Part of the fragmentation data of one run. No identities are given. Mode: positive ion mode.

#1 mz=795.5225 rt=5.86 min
86.106	8
173.118	8
180.075	8
184.082	8
222.143	8
331.739	8
373.213	7
408.264	10
409.063	11
409.255	100
409.323	16
410.259	27
438.766	9
581.806	8

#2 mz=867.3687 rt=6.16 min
184.075	14
415.215	8
422.203	8
437.190	13
445.705	9
453.165	100
453.222	8
454.168	30
454.269	8
455.171	15
566.148	8
587.275	8
605.063	10
670.452	8

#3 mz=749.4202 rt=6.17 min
104.109	6
169.023	6
173.005	7
209.083	6
240.968	7
359.177	6
372.154	7
389.230	7
395.198	6
409.214	8
412.179	9
437.192	100
438.198	28
439.208	18

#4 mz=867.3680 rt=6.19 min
64.065	7
184.082	7
187.153	7
344.144	7
371.276	6
414.984	7
434.272	8
437.191	18
453.166	100
453.239	6
454.169	33
455.166	13
666.530	6
712.579	7

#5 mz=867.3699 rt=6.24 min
184.071	17
244.135	17
289.134	14
429.147	16
437.195	47
453.167	100
454.169	45
454.235	19
455.172	22
471.137	15
552.992	17
623.211	14
666.321	15
683.309	14

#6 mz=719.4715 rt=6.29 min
101.115	5
209.096	5
291.081	5
335.216	9
336.133	5
369.192	6
377.229	6
405.226	7
407.241	100
408.240	24
409.251	17
437.184	6
458.141	5
543.970	5

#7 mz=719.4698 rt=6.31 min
85.072	9
142.949	8
158.078	8
176.143	8
184.083	9
217.076	8
269.112	7
301.150	8
337.236	8
354.223	9
407.237	100
408.244	21
409.250	21
461.196	8

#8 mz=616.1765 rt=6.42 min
103.073	7
104.115	7
133.089	6
169.077	7
213.022	7
275.159	8
354.892	6
363.231	8
557.163	38
558.168	22
559.170	7
598.738	7
614.178	10
616.176	100

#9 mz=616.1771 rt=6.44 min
113.065	6
131.063	5
164.924	4
184.085	4
357.203	4
437.210	7
438.154	5
439.249	4
555.169	4
557.162	33
558.170	10
600.399	4
614.186	8
616.177	100

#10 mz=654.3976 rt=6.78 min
86.101	8
184.076	81
185.075	18
292.191	9
347.222	9
493.398	8
498.258	8
557.160	20
614.185	19
615.178	9
616.176	100
617.176	51
618.377	11
619.379	9

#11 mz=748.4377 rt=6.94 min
49.016	13
93.075	11
140.076	12
184.074	100
185.076	14
308.294	12
378.710	14
401.243	13
421.248	11
437.189	12
478.312	11
558.282	12
600.281	12
712.428	17

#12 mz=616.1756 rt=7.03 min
184.080	9
301.213	13
319.187	6
319.224	100
320.228	19
321.237	7
322.272	22
350.930	4
435.272	5
557.160	15
558.167	6
559.258	4
614.188	7
616.172	46

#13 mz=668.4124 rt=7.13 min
84.869	10
104.111	8
140.070	9
184.075	100
185.078	9
295.117	8
326.176	8
339.287	9
349.235	17
365.203	7
493.349	8
525.332	8
616.166	13
618.368	10

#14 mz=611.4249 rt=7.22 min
167.141	11
173.083	14
184.073	41
184.201	9
187.137	10
197.081	12
200.131	15
313.265	15
317.208	100
318.208	28
319.227	12
369.210	14
423.310	10
557.173	10

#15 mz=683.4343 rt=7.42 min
104.111	16
140.072	16
184.074	100
220.935	23
242.148	14
272.028	14
288.205	14
320.219	14
375.251	18
390.305	14
463.355	14
625.341	17
681.401	14
683.427	82

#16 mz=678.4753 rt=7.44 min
105.117	11
108.952	12
125.003	11
147.084	17
164.013	11
175.103	11
177.114	11
184.074	100
279.063	10
333.241	11
349.235	13
350.239	11
407.201	11
676.409	15

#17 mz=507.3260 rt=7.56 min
108.093	17
166.066	15
211.102	14
230.111	13
293.211	14
335.132	13
341.343	13
368.322	21
381.200	14
388.159	15
449.244	13
458.233	14
461.253	20
507.327	100

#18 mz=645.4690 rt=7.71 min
146.983	9
184.078	36
185.082	9
191.070	7
319.223	28
321.239	13
322.242	11
345.242	8
347.220	100
347.266	8
348.229	22
349.237	11
349.275	6
350.220	6

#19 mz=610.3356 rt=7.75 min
146.984	10
164.923	11
179.018	11
184.075	100
185.077	40
201.065	11
237.110	10
317.246	10
329.210	11
333.232	10
425.324	17
567.322	12
607.399	10
608.428	23

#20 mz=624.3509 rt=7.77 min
81.076	12
99.048	15
184.077	37
185.082	18
267.274	12
318.220	14
319.225	19
321.240	34
322.248	12
347.219	16
347.253	12
439.341	100
440.346	29
481.350	14

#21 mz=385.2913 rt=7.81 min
83.031	13
110.079	11
119.089	10
151.109	10
152.070	10
167.108	12
189.099	11
195.072	13
233.036	10
315.237	10
324.325	25
325.318	10
343.223	11
385.292	100

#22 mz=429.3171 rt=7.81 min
121.960	8
123.082	9
142.949	9
184.079	12
187.156	11
195.139	8
249.220	9
272.950	10
292.123	9
319.295	10
329.202	9
343.214	11
395.304	8
429.317	100

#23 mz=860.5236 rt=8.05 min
158.816	14
183.998	18
184.076	100
304.128	13
313.282	13
353.197	14
375.251	14
462.273	13
610.321	12
746.419	20
794.250	16
856.561	14
857.576	14
860.525	12

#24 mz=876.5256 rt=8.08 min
180.102	12
183.936	12
184.076	100
185.097	11
239.142	11
267.272	15
276.205	11
328.298	11
591.159	12
716.447	13
779.413	14
872.550	19
873.571	11
874.484	17

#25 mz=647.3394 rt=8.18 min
87.040	9
125.003	9
176.075	9
184.075	100
185.079	9
221.075	10
247.215	11
253.194	10
277.074	12
299.019	9
313.092	9
321.239	9
329.152	9
647.340	38

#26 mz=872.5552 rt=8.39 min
104.114	11
130.061	12
154.953	13
184.076	100
185.082	14
261.224	13
449.364	14
461.253	10
544.912	12
850.434	10
854.645	10
868.531	12
870.534	15
870.554	19

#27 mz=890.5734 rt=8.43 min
146.099	11
184.075	100
313.173	11
378.246	11
421.275	11
465.219	12
479.036	11
633.456	11
653.493	14
738.451	11
827.580	12
834.457	18
874.619	11
887.517	13

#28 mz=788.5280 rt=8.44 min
127.091	8
184.076	100
203.125	7
261.051	7
289.239	7
313.286	12
348.280	8
364.191	7
385.190	8
461.206	8
465.266	7
473.323	8
608.399	8
734.599	8

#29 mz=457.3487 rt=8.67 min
89.063	9
116.071	12
123.047	13
159.075	10
192.099	9
200.166	10
204.097	11
206.090	9
356.129	9
396.990	11
442.312	10
447.330	8
455.312	9
457.348	100

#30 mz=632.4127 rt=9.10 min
163.065	13
184.887	13
253.051	14
281.145	13
321.248	13
359.313	13
405.295	16
461.256	23
461.283	15
572.109	13
572.392	28
573.386	17
629.417	16
632.406	100

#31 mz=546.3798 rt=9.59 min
167.075	29
185.081	24
207.061	19
221.078	21
245.021	19
311.232	22
403.217	17
433.440	18
434.248	25
434.283	17
543.349	17
543.411	27
544.369	28
546.375	100

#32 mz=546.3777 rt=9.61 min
138.105	14
138.984	14
167.072	16
221.081	16
235.065	13
237.148	13
388.238	18
432.238	32
434.248	33
437.209	15
489.318	17
543.412	22
544.365	20
546.375	100

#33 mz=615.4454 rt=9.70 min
165.123	12
171.136	16
227.124	13
259.162	14
298.171	16
312.305	12
319.221	13
336.161	14
409.146	16
501.419	14
569.474	13
613.369	13
613.430	14
615.445	100

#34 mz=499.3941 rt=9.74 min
116.078	12
123.083	13
151.075	13
169.116	12
184.895	11
233.179	12
237.105	14
240.244	13
266.137	16
278.343	15
279.166	12
295.231	12
312.168	13
499.398	100

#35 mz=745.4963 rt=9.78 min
184.075	45
226.065	19
230.106	15
240.139	15
479.079	16
538.409	22
604.551	16
605.548	16
663.494	27
684.339	17
685.468	39
686.488	28
689.439	15
745.495	100

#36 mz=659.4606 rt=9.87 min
124.093	33
205.115	16
269.160	24
306.292	16
334.125	26
351.284	19
417.267	21
537.390	21
547.331	20
548.342	17
577.459	23
599.434	20
600.446	18
659.459	100

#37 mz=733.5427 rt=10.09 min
124.097	16
129.059	13
184.074	55
215.139	10
233.917	15
299.153	12
309.106	10
324.166	11
350.241	11
383.222	11
417.341	14
450.253	10
668.077	10
733.544	100

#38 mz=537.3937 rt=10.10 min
113.078	13
124.088	17
181.082	11
214.041	13
237.110	13
282.280	25
283.276	16
309.127	11
335.326	12
362.982	12
369.204	11
517.010	11
535.394	13
537.393	100

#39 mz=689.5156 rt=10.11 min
284.821	17
310.842	15
330.965	15
402.998	15
408.186	15
413.229	15
452.289	17
481.078	14
498.342	16
626.436	14
632.457	15
686.432	18
687.446	15
689.512	100

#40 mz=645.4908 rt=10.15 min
87.050	12
138.909	10
180.078	10
216.933	10
235.126	10
245.127	10
270.954	12
277.916	14
281.145	12
326.320	10
335.221	10
486.688	11
643.454	11
645.487	100

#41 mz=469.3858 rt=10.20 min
113.099	14
151.151	12
161.034	15
172.115	13
198.085	15
215.116	14
249.234	14
287.841	15
301.175	18
303.172	13
357.154	14
409.395	14
429.402	15
469.384	100

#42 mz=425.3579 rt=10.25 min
98.105	5
109.104	6
136.119	5
141.073	5
145.024	5
151.148	5
217.076	6
343.300	5
351.290	8
369.932	5
393.133	6
422.962	5
423.197	5
425.358	100

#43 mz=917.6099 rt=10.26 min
415.171	69
416.180	27
471.236	100
472.235	27
527.297	88
528.299	29
563.222	27
581.237	40
619.286	21
637.301	39
675.346	21
676.354	20
693.358	25
694.359	19

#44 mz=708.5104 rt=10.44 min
336.266	11
382.237	10
495.265	53
497.263	11
551.328	100
552.335	24
553.331	13
607.391	67
608.392	29
609.395	17
663.452	52
664.458	34
687.473	11
706.479	15

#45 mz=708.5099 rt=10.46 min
456.216	11
495.264	31
551.324	100
552.333	29
553.332	21
607.386	83
608.401	45
609.389	15
663.450	84
664.458	50
665.454	20
705.444	12
705.603	12
708.509	11

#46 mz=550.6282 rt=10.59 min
125.102	13
158.972	15
165.134	12
206.088	12
207.222	12
217.068	12
251.105	12
265.068	13
269.129	17
293.110	15
321.242	12
471.099	12
531.452	14
550.624	100

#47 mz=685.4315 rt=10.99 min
87.054	16
200.118	16
203.132	13
205.109	25
228.107	13
232.936	14
282.176	13
299.091	18
301.105	13
371.164	15
553.373	13
668.933	13
683.412	16
685.433	100

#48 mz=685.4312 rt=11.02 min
117.093	11
142.949	12
203.129	13
233.172	16
262.136	12
273.219	11
275.933	12
321.208	11
355.191	12
366.187	14
435.112	11
511.432	11
591.352	18
685.436	100

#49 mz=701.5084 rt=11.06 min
117.095	13
223.889	13
274.039	15
298.185	15
371.227	16
385.174	14
409.203	14
443.267	15
472.376	13
570.329	16
589.381	30
594.405	13
699.461	14
701.507	100

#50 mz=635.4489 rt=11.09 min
124.088	10
175.145	11
240.928	10
271.124	11
285.123	16
366.310	12
373.235	12
387.248	11
388.207	11
496.242	12
521.303	29
523.323	21
633.435	34
635.446	100

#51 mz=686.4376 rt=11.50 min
174.943	33
205.106	34
207.078	29
262.069	29
354.233	31
360.773	33
401.717	33
419.145	33
437.264	29
455.256	31
683.336	39
683.532	30
684.380	55
686.439	100

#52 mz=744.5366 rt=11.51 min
101.103	15
251.092	18
261.105	15
269.101	17
269.128	17
279.262	17
308.148	25
389.259	14
439.149	15
632.385	21
684.534	16
741.564	21
742.523	26
744.536	100

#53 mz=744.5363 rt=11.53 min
50.987	11
214.888	11
233.173	10
269.102	16
287.161	10
304.115	10
308.147	16
394.744	10
572.396	12
633.431	10
640.933	12
684.522	11
685.521	11
744.534	100

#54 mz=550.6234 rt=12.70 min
135.003	18
163.000	19
163.840	16
201.859	18
205.906	17
216.929	22
224.870	18
226.940	17
357.141	28
372.191	21
515.471	23
533.007	21
548.348	17
550.625	100

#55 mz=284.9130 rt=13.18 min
148.092	37
168.141	39
203.142	41
212.022	40
216.012	44
221.232	37
226.253	38
240.233	100
240.272	49
241.121	64
242.144	45
243.109	39
268.304	58
283.113	45

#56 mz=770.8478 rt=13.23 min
91.991	14
158.968	15
161.021	14
176.944	15
184.078	39
226.951	100
294.940	31
340.295	13
362.922	34
396.899	13
430.907	25
521.176	13
548.830	12
691.235	12

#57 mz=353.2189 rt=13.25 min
83.070	12
124.091	19
148.051	13
148.091	55
149.094	19
150.075	12
184.071	10
190.097	11
214.120	13
230.143	100
231.140	24
255.114	11
262.092	11
306.107	12

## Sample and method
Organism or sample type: Mus musculus
Mass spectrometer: maXis
Study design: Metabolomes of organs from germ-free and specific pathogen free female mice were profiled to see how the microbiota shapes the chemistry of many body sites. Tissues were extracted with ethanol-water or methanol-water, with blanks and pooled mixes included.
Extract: ethanol-water (9:1)
Sex: female
Genotype: specific pathogen free
Health: healthy
Method: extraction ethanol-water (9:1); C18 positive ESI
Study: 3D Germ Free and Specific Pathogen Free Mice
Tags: mouse
MassIVE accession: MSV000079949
